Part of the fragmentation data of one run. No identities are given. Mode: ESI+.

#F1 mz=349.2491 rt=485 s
m/z (Th) & norm. int. % \\
107.0491 & 5 \\
181.1201 & 4 \\
229.1655 & 5 \\
240.1382 & 4 \\
247.7732 & 4 \\
277.1897 & 100 \\
278.1931 & 21 \\
295.2001 & 4 \\
316.3057 & 4 \\
321.2413 & 4 \\
347.1882 & 5 \\
347.2595 & 6 \\
349.2474 & 27 \\

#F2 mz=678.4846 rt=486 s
m/z (Th) & norm. int. % \\
133.0844 & 11 \\
145.1020 & 11 \\
159.0815 & 9 \\
165.0938 & 7 \\
177.1175 & 7 \\
210.0543 & 9 \\
247.1756 & 9 \\
247.2070 & 15 \\
277.1887 & 26 \\
278.1916 & 11 \\
306.1036 & 8 \\
335.2497 & 8 \\
337.1024 & 9 \\
349.2447 & 100 \\
350.2469 & 35 \\
351.2538 & 17 \\
365.1232 & 7 \\
366.1369 & 14 \\
423.2631 & 8 \\
661.4492 & 28 \\
675.4984 & 11 \\
678.4797 & 68 \\

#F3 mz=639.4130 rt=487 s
m/z (Th) & norm. int. % \\
127.0266 & 1 \\
186.0888 & 1 \\
199.0932 & 1 \\
210.1983 & 1 \\
213.1148 & 1 \\
249.1771 & 1 \\
250.1580 & 1 \\
277.1875 & 1 \\
293.1817 & 1 \\
296.2020 & 1 \\
301.1501 & 1 \\
331.2397 & 1 \\
337.1038 & 2 \\
346.2480 & 1 \\
365.1363 & 1 \\
404.6908 & 1 \\
405.2271 & 1 \\
553.2969 & 2 \\
636.3656 & 1 \\
636.4548 & 1 \\
637.4451 & 1 \\
639.4073 & 100 \\

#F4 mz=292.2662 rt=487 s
m/z (Th) & norm. int. % \\
107.0868 & 6 \\
109.0662 & 8 \\
122.1017 & 6 \\
123.0825 & 6 \\
123.1036 & 7 \\
126.0938 & 5 \\
133.1030 & 6 \\
147.0820 & 5 \\
165.0487 & 10 \\
166.1665 & 6 \\
180.1391 & 7 \\
210.1118 & 7 \\
221.1197 & 7 \\
231.1682 & 15 \\
235.1672 & 7 \\
249.1793 & 10 \\
252.2668 & 7 \\
255.1876 & 7 \\
258.1839 & 7 \\
265.2155 & 7 \\
275.2363 & 10 \\
292.2630 & 100 \\

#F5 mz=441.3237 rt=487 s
m/z (Th) & norm. int. % \\
191.0733 & 6 \\
209.1884 & 17 \\
210.1942 & 5 \\
221.1377 & 9 \\
231.1710 & 100 \\
232.1745 & 18 \\
235.1691 & 5 \\
249.1872 & 20 \\
315.1761 & 9 \\
439.2705 & 4 \\
441.3181 & 9 \\

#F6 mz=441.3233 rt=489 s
m/z (Th) & norm. int. % \\
209.1892 & 6 \\
231.1724 & 100 \\
232.1756 & 12 \\
235.1699 & 5 \\
249.1830 & 11 \\
315.1804 & 8 \\
441.3172 & 5 \\

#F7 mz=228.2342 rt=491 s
m/z (Th) & norm. int. % \\
69.9114 & 8 \\
102.0912 & 8 \\
107.0883 & 5 \\
131.0841 & 8 \\
133.1015 & 6 \\
151.0408 & 8 \\
156.0930 & 8 \\
157.1058 & 6 \\
172.1719 & 13 \\
185.1353 & 8 \\
204.0788 & 8 \\
209.1547 & 14 \\
209.1958 & 5 \\
210.1593 & 6 \\
212.1550 & 8 \\
213.1683 & 6 \\
226.1924 & 9 \\
228.2330 & 100 \\

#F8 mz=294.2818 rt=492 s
m/z (Th) & norm. int. % \\
98.0580 & 11 \\
109.0994 & 17 \\
113.0989 & 12 \\
124.0741 & 16 \\
125.1397 & 13 \\
135.1142 & 13 \\
136.1110 & 15 \\
165.0486 & 16 \\
175.1110 & 14 \\
178.1612 & 17 \\
181.0470 & 23 \\
206.1852 & 18 \\
210.1319 & 11 \\
219.1817 & 24 \\
221.1160 & 13 \\
248.2370 & 12 \\
249.1928 & 12 \\
253.1741 & 13 \\
275.2346 & 17 \\
277.2498 & 14 \\
292.2639 & 62 \\
294.2792 & 100 \\

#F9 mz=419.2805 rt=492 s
m/z (Th) & norm. int. % \\
111.0482 & 1 \\
151.1557 & 1 \\
171.0569 & 2 \\
184.0734 & 1 \\
195.0663 & 1 \\
199.0922 & 1 \\
209.1901 & 11 \\
210.1928 & 3 \\
255.1335 & 1 \\
262.1700 & 1 \\
293.1398 & 3 \\
317.1443 & 1 \\
361.2124 & 1 \\
381.2863 & 2 \\
417.2513 & 2 \\
419.2762 & 100 \\

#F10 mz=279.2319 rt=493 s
m/z (Th) & norm. int. % \\
112.0754 & 7 \\
121.0247 & 12 \\
133.1013 & 8 \\
149.0230 & 100 \\
167.0917 & 7 \\
179.1820 & 7 \\
182.1529 & 7 \\
183.1302 & 7 \\
201.0445 & 7 \\
205.0833 & 10 \\
215.1607 & 7 \\
223.2065 & 29 \\
226.1077 & 7 \\
248.2507 & 8 \\
263.2175 & 7 \\
263.2380 & 16 \\
269.2272 & 7 \\
277.0430 & 10 \\
277.1750 & 13 \\
277.2169 & 14 \\
277.2489 & 22 \\
279.2278 & 28 \\

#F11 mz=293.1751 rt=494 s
m/z (Th) & norm. int. % \\
93.0716 & 4 \\
108.0808 & 4 \\
109.0683 & 4 \\
126.0938 & 4 \\
135.0793 & 3 \\
149.1429 & 3 \\
150.1184 & 4 \\
161.0607 & 3 \\
169.1362 & 3 \\
179.1066 & 4 \\
181.0462 & 4 \\
189.1237 & 3 \\
190.1672 & 4 \\
234.2223 & 3 \\
238.2133 & 3 \\
249.1790 & 3 \\
277.2253 & 4 \\
277.2671 & 4 \\
279.1957 & 3 \\
291.2297 & 6 \\
291.2653 & 6 \\
293.1728 & 100 \\

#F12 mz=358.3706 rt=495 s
m/z (Th) & norm. int. % \\
52.0369 & 64 \\
65.0069 & 64 \\
107.0825 & 61 \\
119.0878 & 100 \\
161.0985 & 54 \\
215.1550 & 71 \\
223.2033 & 97 \\
255.1758 & 49 \\
295.0634 & 44 \\
317.2041 & 52 \\
321.2422 & 60 \\
339.1206 & 64 \\
340.3591 & 66 \\
356.2213 & 44 \\
356.3169 & 54 \\

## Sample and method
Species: Cyanobacteria
Acquired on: maXis
Study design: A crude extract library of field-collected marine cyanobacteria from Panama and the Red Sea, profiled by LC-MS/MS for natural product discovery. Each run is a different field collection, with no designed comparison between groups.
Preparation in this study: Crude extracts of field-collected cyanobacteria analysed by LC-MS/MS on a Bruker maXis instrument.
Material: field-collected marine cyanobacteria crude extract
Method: maXis LC-MS/MS
Study: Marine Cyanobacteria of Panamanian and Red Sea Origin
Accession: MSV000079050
